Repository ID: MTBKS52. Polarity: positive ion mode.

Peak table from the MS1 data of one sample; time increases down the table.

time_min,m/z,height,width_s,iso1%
11.37,337.280,1.6e1,4,-
11.37,287.637,7.1e0,4,-
11.38,580.300,1.9e1,5,-
11.38,596.325,1.0e1,2,-
11.38,403.169,4.1e0,5,-
11.39,117.967,1.1e1,5,-
11.40,149.954,5.1e0,3,-
11.41,139.989,3.2e1,3,-
11.41,113.020,1.4e1,8,-
11.41,130.009,6.1e0,4,-
11.41,279.233,4.1e0,7,-
11.42,110.020,3.7e1,49,-
11.42,186.960,3.0e1,4,-
11.42,184.987,2.9e1,4,-
11.42,497.309,1.2e1,7,-
11.42,637.220,8.1e0,4,-
11.42,288.631,7.1e0,5,-
11.42,354.285,1.3e1,2,-
11.42,635.202,1.3e1,9,-
11.42,169.985,9.1e0,5,-
11.43,507.263,1.2e1,3,-
11.43,102.130,5.1e0,2,-
11.44,538.316,7.7e0,4,-
11.45,128.953,2.9e1,6,-
11.46,633.214,1.5e1,5,-
11.46,532.346,1.1e1,5,-
11.47,469.241,2.8e1,9,-
11.47,128.958,2.4e1,4,-
11.49,113.021,1.2e1,6,-
11.49,569.234,1.0e1,5,-
11.50,313.917,6.1e0,2,-
11.50,471.144,5.1e0,5,-
11.50,102.127,4.1e0,4,-
11.51,336.265,2.4e1,7,-
11.51,101.006,8.1e0,4,-
11.52,523.312,1.5e1,4,-
11.52,568.231,9.7e0,8,-
11.52,126.973,5.1e0,6,-
11.53,159.976,1.3e1,4,-
11.53,157.998,8.1e0,11,-
11.53,128.953,3.1e1,8,-
11.53,130.968,2.6e1,4,-
11.53,142.983,1.4e1,4,-
11.53,170.981,2.0e0,4,-
11.54,537.321,2.0e1,4,-
11.54,113.016,1.9e1,9,-
11.54,241.885,1.6e1,5,-
11.54,355.291,6.2e0,5,-
11.54,109.022,4.1e0,3,-
11.55,111.522,3.2e1,30,-
11.55,507.270,1.7e1,3,-
11.55,523.674,3.0e0,2,-
11.56,143.964,2.5e1,14,-
11.56,122.968,5.1e0,4,-
11.57,487.255,3.2e1,4,-
11.57,112.520,1.7e1,20,-
11.57,243.886,1.4e1,8,-
11.57,130.007,8.1e0,4,-
11.57,527.265,7.1e0,6,-
11.57,102.511,4.1e0,5,-
11.58,184.989,3.2e1,4,-
11.58,309.210,4.1e0,4,-
11.58,171.140,3.0e0,3,-
11.58,127.969,6.1e0,3,-
11.59,333.253,2.8e1,7,-
11.59,128.957,2.5e1,5,-
11.60,167.985,5.1e0,6,-
11.60,311.025,4.1e0,5,-
11.60,103.959,3.0e0,6,-
11.60,410.201,2.0e0,4,-
11.60,423.294,2.0e0,2,-
11.61,102.032,4.2e0,4,-
11.62,479.292,2.7e1,4,-
11.62,338.275,8.1e0,5,-
11.62,574.261,5.1e0,4,-
11.63,117.968,1.2e1,6,-
11.63,100.011,7.8e0,4,-
11.63,110.522,7.1e0,5,-
11.63,527.231,7.1e0,4,-
11.63,115.113,2.0e0,5,-
11.64,241.886,1.7e1,5,-
11.64,651.226,6.1e0,5,-
11.64,112.558,3.0e0,4,-
11.64,154.989,1.9e1,4,-
11.64,112.971,9.5e0,4,-
11.64,488.242,9.3e0,3,-
11.64,568.243,6.1e0,7,-
11.64,127.967,3.0e0,4,-
11.64,584.226,2.0e0,5,-
11.65,100.511,3.7e1,50,-
11.65,333.246,1.9e1,6,-
11.65,229.052,5.1e0,5,-
11.65,111.844,4.1e0,4,-
11.66,279.239,3.1e1,9,-
11.66,101.073,1.2e1,14,-
11.66,140.962,9.2e0,3,-
11.66,146.981,3.0e0,3,-
11.67,115.967,2.0e1,10,-
11.67,169.978,9.1e0,8,-
11.67,532.343,6.1e0,3,-
